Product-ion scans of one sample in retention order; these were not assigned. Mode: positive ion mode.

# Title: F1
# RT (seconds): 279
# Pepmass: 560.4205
|m/z|Intensity|
|-----|-----|
|88.113|100|
|109.104|15|
|185.081|4|
|291.226|19|
|370.352|33|
|397.351|6|
|417.168|6|
|525.418|58|
|525.449|13|
|543.394|26|
|543.434|20|
$$$$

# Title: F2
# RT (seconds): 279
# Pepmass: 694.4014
|m/z|Intensity|
|-----|-----|
|74.097|10|
|184.073|1|
|579.534|22|
|621.319|3|
|659.443|1|
|659.458|1|
|677.520|1|
|694.400|100|
$$$$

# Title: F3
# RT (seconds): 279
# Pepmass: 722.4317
|m/z|Intensity|
|-----|-----|
|101.107|2|
|102.128|31|
|509.187|5|
|565.250|4|
|621.312|74|
|722.427|100|
$$$$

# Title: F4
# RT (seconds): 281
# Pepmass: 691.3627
|m/z|Intensity|
|-----|-----|
|69.046|2|
|71.061|12|
|184.074|10|
|301.140|2|
|413.259|3|
|434.161|1|
|485.278|1|
|621.304|1|
|656.430|1|
|673.521|2|
|691.359|100|
$$$$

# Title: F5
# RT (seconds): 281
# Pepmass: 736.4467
|m/z|Intensity|
|-----|-----|
|115.086|1|
|116.083|1|
|116.105|3|
|116.143|44|
|184.070|3|
|285.236|2|
|466.353|2|
|621.301|6|
|623.306|2|
|623.341|2|
|643.288|1|
|676.403|2|
|676.421|1|
|736.443|100|
$$$$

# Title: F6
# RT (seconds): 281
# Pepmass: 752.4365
|m/z|Intensity|
|-----|-----|
|86.098|2|
|115.087|2|
|132.114|5|
|132.137|54|
|184.072|2|
|621.302|4|
|735.399|3|
|752.437|100|
$$$$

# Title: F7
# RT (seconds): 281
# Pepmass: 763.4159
|m/z|Intensity|
|-----|-----|
|143.118|5|
|143.153|100|
|621.303|2|
|643.291|2|
|703.301|12|
$$$$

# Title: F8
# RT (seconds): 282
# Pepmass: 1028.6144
|m/z|Intensity|
|-----|-----|
|509.184|5|
|565.247|8|
|621.311|100|
|638.337|38|
|1028.616|14|
$$$$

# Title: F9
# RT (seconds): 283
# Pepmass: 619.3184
|m/z|Intensity|
|-----|-----|
|212.831|23|
|619.327|100|
$$$$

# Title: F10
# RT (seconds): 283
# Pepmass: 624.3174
|m/z|Intensity|
|-----|-----|
|223.052|2|
|224.056|2|
|280.118|2|
|281.121|2|
|336.182|2|
|337.184|1|
|455.131|3|
|456.134|4|
|510.191|2|
|511.192|11|
|512.193|17|
|567.255|4|
|568.258|15|
|624.322|100|
$$$$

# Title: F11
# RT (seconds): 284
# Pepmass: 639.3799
|m/z|Intensity|
|-----|-----|
|223.052|5|
|272.210|6|
|279.115|6|
|280.119|5|
|335.178|7|
|336.182|9|
|453.124|7|
|454.128|10|
|509.186|16|
|510.189|26|
|565.250|9|
|566.252|35|
|621.313|6|
|622.314|100|
$$$$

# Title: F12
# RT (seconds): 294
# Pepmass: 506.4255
|m/z|Intensity|
|-----|-----|
|88.112|100|
|116.146|4|
|165.090|10|
|377.184|3|
|400.369|4|
|417.376|4|
|418.378|17|
|429.369|4|
|433.252|6|
|446.370|22|
|471.359|3|
|488.366|3|
|489.226|4|
|489.313|9|
$$$$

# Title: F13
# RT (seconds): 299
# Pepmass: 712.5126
|m/z|Intensity|
|-----|-----|
|59.059|8|
|59.067|41|
|88.109|46|
|184.068|21|
|369.350|29|
|630.439|76|
|653.414|39|
|675.562|53|
|694.508|100|
|695.571|13|
|697.528|94|
$$$$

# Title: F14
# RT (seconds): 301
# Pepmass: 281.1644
|m/z|Intensity|
|-----|-----|
|121.028|4|
|122.032|5|
|123.031|5|
|149.022|56|
|150.026|81|
|151.027|100|
|205.085|4|
|206.092|7|
|207.090|20|
|281.165|23|
$$$$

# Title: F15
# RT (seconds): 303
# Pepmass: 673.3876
|m/z|Intensity|
|-----|-----|
|59.065|4|
|119.086|3|
|120.091|2|
|184.062|2|
|184.074|5|
|283.113|7|
|335.124|17|
|522.383|6|
|656.464|10|
|656.513|21|
|673.379|100|
$$$$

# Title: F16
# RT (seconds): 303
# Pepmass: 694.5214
|m/z|Intensity|
|-----|-----|
|280.266|3|
|346.020|2|
|448.783|1|
|474.472|8|
|492.482|10|
|579.535|50|
|628.405|2|
|654.411|3|
|654.430|4|
|664.980|7|
|665.482|3|
|669.483|2|
|694.520|100|
$$$$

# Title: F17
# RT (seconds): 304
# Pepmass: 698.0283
|m/z|Intensity|
|-----|-----|
|146.981|3|
|514.462|36|
|515.462|54|
|638.157|2|
|638.452|50|
|639.457|100|
|698.024|4|
$$$$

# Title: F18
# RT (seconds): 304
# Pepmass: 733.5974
|m/z|Intensity|
|-----|-----|
|184.072|26|
|282.278|2|
|675.546|100|
|733.593|25|
$$$$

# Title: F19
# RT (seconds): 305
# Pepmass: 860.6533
|m/z|Intensity|
|-----|-----|
|59.061|4|
|184.070|15|
|697.525|8|
|698.521|4|
|784.590|100|
|798.462|6|
|799.484|4|
|801.482|7|
|802.516|7|
|802.543|9|
|802.596|71|
|802.633|4|
|842.592|10|
|860.665|21|
$$$$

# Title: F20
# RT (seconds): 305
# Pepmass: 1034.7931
|m/z|Intensity|
|-----|-----|
|413.259|11|
|414.280|5|
|514.448|6|
|638.460|26|
|643.299|9|
|644.272|7|
|644.310|18|
|697.523|100|
|698.518|17|
|698.551|3|
|698.575|3|
|895.223|4|
|975.452|3|
|1034.796|50|
$$$$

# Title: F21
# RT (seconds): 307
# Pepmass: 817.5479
|m/z|Intensity|
|-----|-----|
|163.111|5|
|179.105|2|
|219.174|13|
|364.187|2|
|470.228|6|
|526.286|4|
|576.270|15|
|582.363|1|
|632.334|24|
|688.396|59|
|697.529|2|
|744.463|18|
|800.525|8|
|817.554|100|
$$$$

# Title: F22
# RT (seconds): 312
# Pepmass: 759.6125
|m/z|Intensity|
|-----|-----|
|184.073|26|
|701.562|100|
|759.615|16|
$$$$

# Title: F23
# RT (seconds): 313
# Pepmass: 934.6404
|m/z|Intensity|
|-----|-----|
|415.173|5|
|471.238|5|
|527.298|9|
|563.231|3|
|581.237|7|
|583.366|3|
|619.292|4|
|637.301|8|
|675.357|6|
|693.369|12|
|731.418|9|
|749.424|20|
|805.492|6|
|934.644|100|
$$$$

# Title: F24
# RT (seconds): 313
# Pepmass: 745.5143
|m/z|Intensity|
|-----|-----|
|642.416|5|
|701.562|2|
|711.211|4|
|713.491|100|
|723.547|3|
|745.505|13|
$$$$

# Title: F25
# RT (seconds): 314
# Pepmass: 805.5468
|m/z|Intensity|
|-----|-----|
|184.074|4|
|413.266|3|
|414.265|5|
|415.272|3|
|540.478|9|
|664.468|18|
|707.564|2|
|715.479|2|
|723.540|80|
|787.568|3|
|805.544|100|
$$$$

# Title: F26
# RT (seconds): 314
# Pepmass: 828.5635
|m/z|Intensity|
|-----|-----|
|184.073|16|
|810.601|46|
|828.561|100|
$$$$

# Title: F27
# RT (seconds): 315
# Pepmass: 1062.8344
|m/z|Intensity|
|-----|-----|
|184.074|14|
|540.494|4|
|664.469|14|
|665.483|4|
|699.532|3|
|701.562|85|
|702.569|17|
|704.503|2|
|723.543|100|
|724.543|24|
|724.570|5|
|725.584|3|
|1062.828|37|
$$$$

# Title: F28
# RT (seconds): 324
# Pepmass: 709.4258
|m/z|Intensity|
|-----|-----|
|59.063|4|
|88.112|3|
|184.074|3|
|280.269|2|
|282.281|2|
|431.254|4|
|488.473|2|
|506.504|2|
|508.492|2|
|594.508|2|
|669.429|2|
|692.515|2|
|692.534|1|
|709.432|100|
$$$$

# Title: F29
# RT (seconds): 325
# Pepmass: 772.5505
|m/z|Intensity|
|-----|-----|
|184.073|12|
|528.482|1|
|653.470|3|
|711.522|1|
|712.541|10|
|772.550|100|
$$$$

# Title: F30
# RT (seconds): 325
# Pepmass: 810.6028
|m/z|Intensity|
|-----|-----|
|184.074|16|
|470.368|2|
|624.519|7|
|625.515|4|
|627.494|6|
|712.532|5|
|712.556|2|
|750.536|2|
|751.492|3|
|752.499|4|
|752.531|3|
|792.591|42|
|793.524|1|
|810.592|100|
$$$$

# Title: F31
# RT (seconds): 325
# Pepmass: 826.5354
|m/z|Intensity|
|-----|-----|
|184.072|7|
|621.488|1|
|643.471|12|
|744.582|1|
|767.465|10|
|768.550|1|
|808.582|33|
|823.929|1|
|826.544|100|
$$$$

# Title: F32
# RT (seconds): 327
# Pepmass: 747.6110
|m/z|Intensity|
|-----|-----|
|184.073|36|
|301.141|36|
|469.323|3|
|469.367|18|
|689.560|100|
|747.602|76|
$$$$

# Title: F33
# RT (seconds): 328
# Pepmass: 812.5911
|m/z|Intensity|
|-----|-----|
|184.073|13|
|754.540|100|
|794.604|3|
|812.589|33|
$$$$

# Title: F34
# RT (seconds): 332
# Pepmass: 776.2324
|m/z|Intensity|
|-----|-----|
|223.061|5|
|266.997|5|
|281.051|12|
|297.083|6|
|341.017|12|
|355.070|33|
|371.103|31|
|429.088|14|
|445.120|17|
|503.105|10|
|593.453|18|
|717.450|21|
|741.196|12|
|776.234|100|
$$$$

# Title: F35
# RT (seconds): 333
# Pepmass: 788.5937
|m/z|Intensity|
|-----|-----|
|184.073|12|
|599.505|6|
|730.538|100|
|788.583|38|
$$$$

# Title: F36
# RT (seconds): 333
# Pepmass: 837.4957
|m/z|Intensity|
|-----|-----|
|165.089|3|
|184.073|3|
|429.375|2|
|430.372|3|
|569.454|4|
|693.447|5|
|693.474|3|
|720.465|3|
|752.520|31|
|777.517|2|
|779.542|10|
|793.514|2|
|819.612|8|
|837.504|100|
$$$$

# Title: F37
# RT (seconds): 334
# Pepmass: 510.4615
|m/z|Intensity|
|-----|-----|
|59.062|18|
|119.023|1|
|182.123|1|
|450.202|2|
|450.319|2|
|452.417|4|
|461.410|1|
|469.331|11|
|469.382|3|
|475.456|5|
|492.450|1|
|493.425|5|
|493.462|7|
|510.462|100|
$$$$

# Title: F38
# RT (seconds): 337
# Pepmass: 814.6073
|m/z|Intensity|
|-----|-----|
|184.073|13|
|756.556|100|
|814.607|21|
$$$$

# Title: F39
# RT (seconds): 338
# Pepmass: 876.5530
|m/z|Intensity|
|-----|-----|
|577.517|3|
|599.506|1|
|603.520|1|
|603.540|1|
|693.483|13|
|693.544|1|
|758.546|1|
|758.583|1|
|778.519|2|
|778.551|2|
|817.479|13|
|818.598|1|
|858.586|1|
|876.557|100|
$$$$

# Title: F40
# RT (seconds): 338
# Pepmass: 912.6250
|m/z|Intensity|
|-----|-----|
|129.105|2|
|184.073|11|
|635.544|2|
|781.554|2|
|781.590|2|
|836.665|2|
|854.573|100|
|895.596|3|
|912.616|32|
$$$$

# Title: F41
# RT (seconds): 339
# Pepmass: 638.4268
|m/z|Intensity|
|-----|-----|
|88.113|2|
|223.052|4|
|279.116|3|
|335.176|3|
|453.127|6|
|509.186|22|
|565.251|16|
|621.309|100|
|638.435|15|
$$$$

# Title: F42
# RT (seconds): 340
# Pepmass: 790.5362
|m/z|Intensity|
|-----|-----|
|184.073|7|
|595.476|2|
|601.503|3|
|601.524|7|
|607.475|4|
|619.479|2|
|703.575|10|
|719.490|2|
|731.468|2|
|732.553|4|
|773.541|2|
|778.536|14|
|779.536|2|
|790.547|100|
$$$$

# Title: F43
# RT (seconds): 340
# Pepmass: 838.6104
|m/z|Intensity|
|-----|-----|
|184.073|12|
|780.555|100|
|838.612|20|
$$$$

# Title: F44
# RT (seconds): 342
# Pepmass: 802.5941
|m/z|Intensity|
|-----|-----|
|203.142|6|
|204.146|2|
|219.174|100|
|220.177|69|
|619.472|8|
|729.469|7|
|743.465|8|
|785.531|39|
$$$$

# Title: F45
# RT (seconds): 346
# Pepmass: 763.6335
|m/z|Intensity|
|-----|-----|
|184.073|20|
|185.076|6|
|622.486|4|
|666.479|3|
|703.580|8|
|704.583|14|
|705.582|100|
|725.552|8|
|733.535|4|
|734.040|3|
|763.631|14|
$$$$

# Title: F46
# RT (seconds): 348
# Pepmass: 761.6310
|m/z|Intensity|
|-----|-----|
|184.073|23|
|703.576|100|
|761.626|19|
$$$$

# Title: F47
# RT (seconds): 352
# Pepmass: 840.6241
|m/z|Intensity|
|-----|-----|
|184.073|11|
|782.571|100|
|840.624|20|
$$$$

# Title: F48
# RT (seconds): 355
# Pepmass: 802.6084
|m/z|Intensity|
|-----|-----|
|184.072|33|
|203.143|3|
|219.173|100|
|220.176|44|
|619.471|38|
|743.464|37|
|744.551|95|
|785.527|22|
|799.982|3|
$$$$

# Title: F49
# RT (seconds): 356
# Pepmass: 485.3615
|m/z|Intensity|
|-----|-----|
|59.062|3|
|59.069|1|
|219.061|3|
|365.141|2|
|441.374|8|
|450.389|1|
|450.420|4|
|467.348|22|
|467.412|2|
|468.436|1|
|468.457|3|
|485.359|100|
$$$$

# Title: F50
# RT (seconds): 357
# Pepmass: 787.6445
|m/z|Intensity|
|-----|-----|
|184.072|23|
|646.489|2|
|729.592|100|
$$$$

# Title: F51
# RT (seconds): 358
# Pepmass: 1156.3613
|m/z|Intensity|
|-----|-----|
|646.485|7|
|692.503|14|
|693.495|8|
|693.523|8|
|751.572|100|
|752.577|57|
|753.557|6|
|753.581|9|
|754.526|31|
|754.567|6|
|755.541|23|
|806.581|7|
|828.549|43|
|829.547|22|
$$$$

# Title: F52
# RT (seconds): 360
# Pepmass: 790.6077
|m/z|Intensity|
|-----|-----|
|184.073|15|
|369.352|22|
|404.390|6|
|649.528|3|
|732.557|100|
$$$$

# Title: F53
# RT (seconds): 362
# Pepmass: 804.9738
|m/z|Intensity|
|-----|-----|
|184.072|100|
|413.262|3|
|414.276|6|
|621.489|22|
|622.489|24|
|645.478|5|
|745.474|21|
|746.483|29|
|769.484|3|
|780.552|4|
|780.587|4|
|781.565|3|
|782.576|17|
|785.572|3|
$$$$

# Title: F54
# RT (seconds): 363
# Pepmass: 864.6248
|m/z|Intensity|
|-----|-----|
|184.073|10|
|806.571|100|
|864.625|16|
$$$$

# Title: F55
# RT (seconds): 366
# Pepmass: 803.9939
|m/z|Intensity|
|-----|-----|
|146.981|4|
|184.072|16|
|185.076|2|
|599.503|8|
|621.486|94|
|745.480|100|
|758.576|4|
|782.573|18|
|783.575|18|
|784.576|8|
|801.982|3|
$$$$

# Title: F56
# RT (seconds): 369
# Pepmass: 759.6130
|m/z|Intensity|
|-----|-----|
|86.097|5|
|125.000|11|
|184.072|100|
|184.856|6|
|184.961|6|
|185.075|41|
|496.341|4|
|497.345|6|
|503.331|2|
|576.508|3|
|757.152|24|
$$$$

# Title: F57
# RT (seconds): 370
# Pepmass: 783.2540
|m/z|Intensity|
|-----|-----|
|86.098|3|
|125.000|7|
|184.073|100|
|185.076|39|
|497.343|3|
|781.072|10|
$$$$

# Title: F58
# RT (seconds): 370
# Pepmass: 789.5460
|m/z|Intensity|
|-----|-----|
|184.073|2|
|478.333|7|
|502.323|5|
|526.323|3|
|527.335|2|
|575.493|2|
|603.538|10|
|604.537|28|
|606.534|2|
|661.418|3|
|661.927|2|
|733.573|2|
|761.591|2|
|789.549|100|
$$$$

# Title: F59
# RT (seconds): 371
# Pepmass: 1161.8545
|m/z|Intensity|
|-----|-----|
|184.073|9|
|758.568|100|
|759.569|34|
|760.579|11|
|780.550|31|
|781.554|34|
|782.567|65|
|783.574|25|
|784.579|11|
|804.552|16|
|805.574|9|
|806.555|12|
|808.586|21|
|1161.844|43|
$$$$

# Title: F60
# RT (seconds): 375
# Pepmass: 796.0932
|m/z|Intensity|
|-----|-----|
|184.073|100|
|502.328|3|
|623.504|9|
|624.504|8|
|737.453|3|
|747.492|11|
|748.500|11|
|784.582|77|
|785.587|81|
|786.590|12|
$$$$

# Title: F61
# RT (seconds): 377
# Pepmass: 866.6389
|m/z|Intensity|
|-----|-----|
|184.073|10|
|808.588|100|
|866.638|23|
$$$$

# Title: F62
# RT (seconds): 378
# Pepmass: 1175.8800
|m/z|Intensity|
|-----|-----|
|184.072|5|
|758.562|2|
|758.583|2|
|759.579|4|
|782.575|3|
|784.584|100|
|785.589|17|
|786.594|4|
|806.562|6|
|807.574|5|
|808.579|5|
|809.585|4|
$$$$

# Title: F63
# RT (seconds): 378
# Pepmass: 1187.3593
|m/z|Intensity|
|-----|-----|
|184.072|4|
|623.500|5|
|747.494|8|
|784.586|68|
|785.587|16|
|806.568|100|
|807.574|24|
|808.579|4|
|1187.368|20|
$$$$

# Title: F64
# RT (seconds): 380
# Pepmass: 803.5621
|m/z|Intensity|
|-----|-----|
|184.073|4|
|478.324|11|
|502.330|4|
|504.339|2|
|528.284|2|
|528.342|10|
|601.512|5|
|602.537|2|
|675.429|4|
|675.939|4|
|716.554|2|
|763.465|2|
|784.599|2|
|803.559|100|
$$$$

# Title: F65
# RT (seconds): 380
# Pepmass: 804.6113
|m/z|Intensity|
|-----|-----|
|184.073|25|
|478.329|3|
|479.337|2|
|528.359|3|
|603.519|2|
|621.474|3|
|746.573|9|
|784.582|100|
$$$$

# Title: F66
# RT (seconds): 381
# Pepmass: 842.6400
|m/z|Intensity|
|-----|-----|
|184.072|12|
|784.585|100|
|785.591|2|
|842.638|20|
$$$$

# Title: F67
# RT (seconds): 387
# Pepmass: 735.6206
|m/z|Intensity|
|-----|-----|
|86.097|2|
|124.999|5|
|184.073|100|
|185.076|38|
|497.344|2|
|733.226|6|
$$$$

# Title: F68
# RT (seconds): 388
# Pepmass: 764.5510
|m/z|Intensity|
|-----|-----|
|579.535|86|
|581.489|2|
|705.483|15|
|756.549|2|
|764.553|100|
$$$$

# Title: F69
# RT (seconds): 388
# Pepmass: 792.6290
|m/z|Intensity|
|-----|-----|
|124.999|3|
|184.072|100|
|526.328|4|
|552.345|3|
|651.534|12|
|733.504|2|
|734.571|61|
|790.058|5|
$$$$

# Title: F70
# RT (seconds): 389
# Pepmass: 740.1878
|m/z|Intensity|
|-----|-----|
|184.077|6|
|313.276|7|
|484.334|5|
|551.505|22|
|557.527|3|
|599.504|100|
|625.506|2|
|681.449|3|
|681.485|3|
|681.510|10|
|737.640|2|
$$$$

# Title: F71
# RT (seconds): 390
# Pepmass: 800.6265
|m/z|Intensity|
|-----|-----|
|184.073|27|
|185.077|3|
|742.575|100|
|768.596|5|
|790.582|3|
$$$$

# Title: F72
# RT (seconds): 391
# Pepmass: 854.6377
|m/z|Intensity|
|-----|-----|
|184.073|14|
|185.076|3|
|655.561|7|
|767.576|3|
|768.599|6|
|769.588|8|
|784.602|3|
|795.595|4|
|795.628|2|
|796.592|100|
|798.569|2|
|837.473|3|
|837.599|2|
|854.636|97|
$$$$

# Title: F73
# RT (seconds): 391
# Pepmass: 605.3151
|m/z|Intensity|
|-----|-----|
|117.010|5|
|286.233|1|
|347.176|1|
|441.293|1|
|570.463|1|
|575.304|32|
|605.315|100|
$$$$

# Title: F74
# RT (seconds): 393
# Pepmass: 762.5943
|m/z|Intensity|
|-----|-----|
|86.098|1|
|125.000|2|
|184.073|25|
|185.075|14|
|186.077|8|
|497.343|1|
|498.344|1|
|760.158|3|
|762.591|100|
$$$$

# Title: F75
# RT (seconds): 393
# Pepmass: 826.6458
|m/z|Intensity|
|-----|-----|
|184.073|18|
|766.595|8|
|768.590|100|
|769.598|3|
|826.643|68|
$$$$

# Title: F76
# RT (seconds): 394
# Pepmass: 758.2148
|m/z|Intensity|
|-----|-----|
|124.999|2|
|184.073|100|
|185.076|20|
|740.615|7|
|756.201|3|
$$$$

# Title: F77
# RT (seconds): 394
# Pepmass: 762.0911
|m/z|Intensity|
|-----|-----|
|86.097|3|
|125.000|7|
|184.073|100|
|185.075|42|
|186.077|17|
|760.159|6|
$$$$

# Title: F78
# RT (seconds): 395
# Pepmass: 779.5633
|m/z|Intensity|
|-----|-----|
|184.074|2|
|478.330|7|
|504.345|10|
|505.355|2|
|577.521|3|
|596.541|7|
|638.525|1|
|651.438|3|
|651.941|1|
|720.531|9|
|739.466|1|
|760.581|2|
|760.610|1|
|779.571|100|
$$$$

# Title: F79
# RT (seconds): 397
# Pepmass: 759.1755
|m/z|Intensity|
|-----|-----|
|184.073|100|
|185.076|26|
|186.078|7|
|741.616|4|
|757.203|2|
$$$$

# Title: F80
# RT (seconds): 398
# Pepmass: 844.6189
|m/z|Intensity|
|-----|-----|
|184.073|18|
|761.591|6|
|786.603|100|
|835.604|2|
|836.615|2|
|844.630|73|
$$$$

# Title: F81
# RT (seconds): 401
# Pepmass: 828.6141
|m/z|Intensity|
|-----|-----|
|184.072|14|
|770.604|22|
|828.614|100|
$$$$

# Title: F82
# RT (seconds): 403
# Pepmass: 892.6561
|m/z|Intensity|
|-----|-----|
|184.072|26|
|506.354|3|
|526.328|7|
|550.537|3|
|568.569|4|
|750.557|3|
|810.595|59|
|832.556|2|
|834.558|7|
|834.600|81|
|835.605|5|
|836.592|25|
|874.669|29|
|892.667|100|
$$$$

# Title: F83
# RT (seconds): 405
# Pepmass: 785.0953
|m/z|Intensity|
|-----|-----|
|184.072|100|
|185.075|19|
|186.078|5|
|766.619|2|
|767.627|3|
$$$$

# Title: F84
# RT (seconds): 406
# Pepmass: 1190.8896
|m/z|Intensity|
|-----|-----|
|184.072|7|
|749.510|5|
|786.602|100|
|787.604|35|
|788.605|4|
|808.580|67|
|809.584|44|
|810.599|39|
|1190.890|25|
$$$$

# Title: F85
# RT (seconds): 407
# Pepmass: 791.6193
|m/z|Intensity|
|-----|-----|
|184.073|7|
|185.077|4|
|186.077|5|
|187.080|2|
|605.555|1|
|606.554|7|
|651.535|24|
|774.600|1|
|786.620|1|
|789.056|1|
|791.616|100|
$$$$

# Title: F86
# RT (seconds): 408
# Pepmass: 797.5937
|m/z|Intensity|
|-----|-----|
|184.073|96|
|185.076|14|
|603.535|3|
|625.517|12|
|749.512|15|
|750.509|4|
|786.602|100|
|787.604|30|
$$$$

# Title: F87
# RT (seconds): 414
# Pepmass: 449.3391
|m/z|Intensity|
|-----|-----|
|59.063|50|
|407.365|4|
|407.385|12|
|407.419|4|
|431.432|4|
|449.340|100|
$$$$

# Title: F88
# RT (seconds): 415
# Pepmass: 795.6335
|m/z|Intensity|
|-----|-----|
|184.072|25|
|185.074|3|
|653.548|7|
|654.555|100|
$$$$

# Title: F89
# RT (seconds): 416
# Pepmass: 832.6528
|m/z|Intensity|
|-----|-----|
|184.072|27|
|507.358|7|
|528.339|8|
|604.538|9|
|630.562|7|
|649.511|13|
|649.537|6|
|745.582|15|
|773.499|12|
|773.525|6|
|773.566|8|
|774.606|100|
|812.590|7|
|812.622|23|
$$$$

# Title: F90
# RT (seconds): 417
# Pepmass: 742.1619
|m/z|Intensity|
|-----|-----|
|184.072|100|
|601.509|79|
|601.536|66|
|601.562|13|
|683.486|11|
|707.501|8|
|707.524|16|
|707.566|16|
|724.490|8|
|724.616|37|
|724.641|8|
|725.497|16|
$$$$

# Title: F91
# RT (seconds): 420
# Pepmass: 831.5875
|m/z|Intensity|
|-----|-----|
|184.073|20|
|185.076|3|
|506.358|3|
|528.343|5|
|603.539|4|
|648.573|3|
|744.579|2|
|772.558|5|
|772.621|8|
|773.623|100|
|831.593|41|
$$$$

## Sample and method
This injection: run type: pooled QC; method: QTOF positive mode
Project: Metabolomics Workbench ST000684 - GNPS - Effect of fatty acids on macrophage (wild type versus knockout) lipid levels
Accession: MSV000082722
